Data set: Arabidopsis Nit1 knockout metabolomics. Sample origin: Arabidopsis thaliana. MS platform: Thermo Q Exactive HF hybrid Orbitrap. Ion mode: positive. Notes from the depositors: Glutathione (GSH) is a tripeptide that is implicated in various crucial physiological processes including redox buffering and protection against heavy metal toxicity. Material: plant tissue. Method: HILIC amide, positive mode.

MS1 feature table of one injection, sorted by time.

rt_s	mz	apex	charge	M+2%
498	251.1064	3.5e6	-	-
498	102.0551	2.5e6	-	-
498	254.1138	2.4e6	-	-
498	125.0711	1.2e6	-	-
498	465.2353	1.2e6	-	-
498	517.2245	1.2e6	-	-
499	176.0920	2.2e6	-	-
499	361.0707	9.2e5	-	-
499	462.1825	5.2e6	1	-
499	256.1022	3.7e6	-	-
499	238.0924	2.4e6	-	-
499	252.1082	1.8e6	-	-
499	522.2033	1.7e6	-	-
499	204.0869	1.6e6	-	-
499	527.1588	1.5e6	1	-
499	217.0823	1.2e6	-	-
499	205.0822	1.2e6	-	-
499	252.0903	1.1e6	-	-
499	205.0533	1.1e6	-	-
499	543.1332	1.0e6	-	-
499	476.1978	9.9e5	-	-
499	400.1456	6.5e6	1	-
499	263.0878	5.7e6	-	-
499	342.1400	4.9e6	1	-
499	239.0587	4.0e6	-	-
499	109.0286	2.5e6	-	-
499	358.1349	1.9e6	-	-
499	580.2096	1.7e6	-	-
499	274.0926	1.7e6	-	-
499	115.0392	1.5e6	-	-
499	347.0955	1.5e6	-	-
499	308.0979	1.1e6	-	-
499	363.0689	1.0e6	-	-
499	562.1990	9.7e5	-	-
499	284.0979	9.3e5	-	-
500	100.0759	6.1e6	-	-
500	259.0816	5.3e6	1	-
500	69.0337	4.6e6	-	-
500	99.0442	3.3e6	-	-
500	90.0374	2.0e6	-	-
